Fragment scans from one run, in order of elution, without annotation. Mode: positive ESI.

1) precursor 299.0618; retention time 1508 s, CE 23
| mass/charge | Height |
| ---: | ---: |
| 202.0894 | 999 |
| 225.1279 | 988 |
| 228.9663 | 664 |

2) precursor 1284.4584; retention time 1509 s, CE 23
| mass/charge | Height |
| ---: | ---: |
| 188.8512 | 937 |
| 194.8840 | 770 |
| 425.3764 | 955 |
| 429.9470 | 830 |
| 451.8374 | 999 |
| 820.3755 | 853 |

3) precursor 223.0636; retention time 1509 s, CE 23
| mass/charge | Height |
| ---: | ---: |
| 84.9796 | 251 |
| 98.1086 | 255 |
| 100.8506 | 270 |
| 180.8858 | 269 |
| 223.0638 | 999 |

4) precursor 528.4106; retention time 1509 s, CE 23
| mass/charge | Height |
| ---: | ---: |
| 59.1069 | 829 |
| 62.3913 | 816 |
| 71.9934 | 854 |
| 76.3589 | 944 |
| 85.1101 | 939 |
| 96.7208 | 922 |
| 138.6088 | 957 |
| 157.4570 | 999 |
| 206.7228 | 919 |
| 372.5786 | 906 |

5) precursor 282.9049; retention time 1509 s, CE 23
| mass/charge | Height |
| ---: | ---: |
| 86.0945 | 898 |
| 215.1002 | 810 |
| 228.9647 | 999 |

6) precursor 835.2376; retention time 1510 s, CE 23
| mass/charge | Height |
| ---: | ---: |
| 121.0904 | 570 |
| 124.0547 | 482 |
| 202.0892 | 999 |
| 258.9258 | 577 |
| 300.0637 | 584 |
| 355.0695 | 830 |
| 356.0700 | 859 |
| 478.7253 | 611 |
| 479.7648 | 483 |
| 592.9646 | 584 |

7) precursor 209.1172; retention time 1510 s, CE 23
| mass/charge | Height |
| ---: | ---: |
| 135.0804 | 825 |
| 209.1173 | 999 |

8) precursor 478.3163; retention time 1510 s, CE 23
| mass/charge | Height |
| ---: | ---: |
| 74.0257 | 490 |
| 88.9780 | 541 |
| 121.1296 | 478 |
| 202.0894 | 999 |
| 205.2087 | 579 |
| 271.0933 | 452 |
| 337.8689 | 515 |
| 435.8631 | 460 |

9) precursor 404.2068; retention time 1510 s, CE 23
| mass/charge | Height |
| ---: | ---: |
| 83.0666 | 450 |
| 84.0465 | 582 |
| 202.0894 | 999 |
| 228.9672 | 872 |
| 236.7884 | 407 |
| 293.3018 | 429 |
| 323.1986 | 431 |
| 348.0148 | 435 |
| 354.9420 | 508 |

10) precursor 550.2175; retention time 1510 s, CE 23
| mass/charge | Height |
| ---: | ---: |
| 66.1560 | 482 |
| 68.3806 | 491 |
| 72.8101 | 452 |
| 74.3031 | 484 |
| 88.4606 | 430 |
| 91.8329 | 462 |
| 114.0465 | 524 |
| 199.7357 | 443 |
| 202.0893 | 999 |
| 211.4747 | 441 |

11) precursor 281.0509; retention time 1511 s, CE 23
| mass/charge | Height |
| ---: | ---: |
| 73.9723 | 310 |
| 75.9256 | 267 |
| 144.0922 | 360 |
| 197.2500 | 333 |
| 228.9679 | 322 |
| 281.0515 | 999 |

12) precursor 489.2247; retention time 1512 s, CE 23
| mass/charge | Height |
| ---: | ---: |
| 89.9289 | 51 |
| 176.2055 | 50 |
| 228.9571 | 76 |
| 228.9725 | 158 |
| 232.8503 | 48 |
| 267.7657 | 57 |
| 267.8566 | 54 |
| 273.1496 | 48 |
| 418.9940 | 67 |
| 489.2249 | 999 |

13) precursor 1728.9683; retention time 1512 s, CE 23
| mass/charge | Height |
| ---: | ---: |
| 165.5992 | 654 |
| 174.6859 | 483 |
| 176.0946 | 647 |
| 202.0892 | 999 |
| 248.2205 | 583 |
| 322.8796 | 503 |
| 371.7885 | 528 |
| 496.8571 | 536 |
| 782.3237 | 596 |
| 1129.4570 | 602 |

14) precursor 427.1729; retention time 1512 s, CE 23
| mass/charge | Height |
| ---: | ---: |
| 86.0743 | 197 |
| 88.9783 | 204 |
| 202.0894 | 422 |
| 228.9705 | 999 |
| 269.0528 | 185 |
| 276.0695 | 190 |
| 301.8805 | 196 |
| 427.1730 | 994 |

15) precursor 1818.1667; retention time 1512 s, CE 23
| mass/charge | Height |
| ---: | ---: |
| 169.0552 | 823 |
| 315.3799 | 824 |
| 326.4080 | 965 |
| 512.1227 | 890 |
| 868.1725 | 862 |
| 1139.0217 | 947 |
| 1208.4896 | 834 |
| 1252.8010 | 920 |
| 1300.5194 | 999 |
| 1455.4264 | 912 |

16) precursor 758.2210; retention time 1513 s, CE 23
| mass/charge | Height |
| ---: | ---: |
| 167.0559 | 195 |
| 221.0848 | 205 |
| 239.0957 | 184 |
| 281.0513 | 475 |
| 299.0617 | 999 |
| 355.0695 | 580 |
| 359.0277 | 461 |
| 415.0365 | 581 |
| 429.0882 | 778 |
| 503.1068 | 777 |

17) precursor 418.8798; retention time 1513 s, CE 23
| mass/charge | Height |
| ---: | ---: |
| 64.0168 | 499 |
| 87.9487 | 447 |
| 118.9613 | 513 |
| 127.0279 | 521 |
| 137.0885 | 486 |
| 202.0895 | 999 |
| 317.9506 | 599 |

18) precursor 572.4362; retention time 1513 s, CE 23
| mass/charge | Height |
| ---: | ---: |
| 66.9770 | 494 |
| 136.0900 | 456 |
| 197.9280 | 509 |
| 202.0893 | 999 |
| 212.7545 | 477 |

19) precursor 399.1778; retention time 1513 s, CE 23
| mass/charge | Height |
| ---: | ---: |
| 51.9418 | 21 |
| 77.9149 | 23 |
| 90.8600 | 25 |
| 199.0561 | 22 |
| 399.1775 | 999 |

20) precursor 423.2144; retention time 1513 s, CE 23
| mass/charge | Height |
| ---: | ---: |
| 75.0554 | 44 |
| 91.1057 | 52 |
| 105.9152 | 45 |
| 245.8091 | 56 |
| 263.7397 | 52 |
| 330.0769 | 45 |
| 423.2137 | 999 |

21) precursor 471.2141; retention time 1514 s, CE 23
| mass/charge | Height |
| ---: | ---: |
| 87.9423 | 134 |
| 338.8122 | 156 |
| 457.6758 | 145 |
| 471.2142 | 999 |

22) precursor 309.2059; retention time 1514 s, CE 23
| mass/charge | Height |
| ---: | ---: |
| 54.9952 | 854 |
| 56.9557 | 999 |
| 80.9254 | 802 |
| 228.2253 | 865 |
| 228.9639 | 922 |

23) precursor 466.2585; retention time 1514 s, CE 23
| mass/charge | Height |
| ---: | ---: |
| 119.8450 | 935 |
| 223.1591 | 989 |
| 260.8810 | 961 |
| 275.8549 | 928 |
| 294.8697 | 999 |
| 367.4360 | 947 |

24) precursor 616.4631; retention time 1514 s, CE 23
| mass/charge | Height |
| ---: | ---: |
| 77.9116 | 499 |
| 82.0020 | 498 |
| 84.0122 | 467 |
| 132.1499 | 504 |
| 202.0894 | 999 |
| 217.1073 | 492 |
| 228.9693 | 583 |
| 281.1811 | 584 |
| 289.8097 | 597 |

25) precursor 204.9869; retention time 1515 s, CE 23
| mass/charge | Height |
| ---: | ---: |
| 53.0138 | 104 |
| 88.9783 | 162 |
| 132.0042 | 98 |
| 204.9871 | 999 |

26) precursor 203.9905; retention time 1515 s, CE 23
| mass/charge | Height |
| ---: | ---: |
| 89.9596 | 132 |
| 169.9473 | 135 |
| 178.8479 | 124 |
| 203.9902 | 999 |

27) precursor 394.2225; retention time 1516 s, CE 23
| mass/charge | Height |
| ---: | ---: |
| 73.0456 | 398 |
| 90.9766 | 582 |
| 122.9261 | 430 |
| 130.0634 | 442 |
| 168.9827 | 378 |
| 228.9682 | 999 |
| 355.9626 | 405 |

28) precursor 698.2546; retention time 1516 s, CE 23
| mass/charge | Height |
| ---: | ---: |
| 202.0895 | 999 |
| 208.9412 | 572 |
| 228.9665 | 638 |
| 229.8313 | 629 |
| 233.2586 | 539 |
| 239.0947 | 659 |
| 295.1041 | 645 |
| 530.6882 | 601 |

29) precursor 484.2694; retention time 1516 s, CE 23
| mass/charge | Height |
| ---: | ---: |
| 65.0681 | 272 |
| 77.8815 | 311 |
| 81.9407 | 301 |
| 81.9680 | 345 |
| 216.9511 | 343 |
| 228.9696 | 497 |
| 336.9807 | 316 |
| 484.2746 | 999 |

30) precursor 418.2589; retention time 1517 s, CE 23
| mass/charge | Height |
| ---: | ---: |
| 88.9780 | 580 |
| 110.9168 | 516 |
| 121.9790 | 619 |
| 139.0293 | 579 |
| 228.9614 | 999 |

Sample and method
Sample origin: Homo sapiens
Acquired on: Thermo Orbitrap Exploris 240
Material: cultured fibroblast cells
Treatment: HCMV infection (TB40/E-GFP)
Time: 72 hours post infection
Strain: HFF-hTERT fibroblasts
This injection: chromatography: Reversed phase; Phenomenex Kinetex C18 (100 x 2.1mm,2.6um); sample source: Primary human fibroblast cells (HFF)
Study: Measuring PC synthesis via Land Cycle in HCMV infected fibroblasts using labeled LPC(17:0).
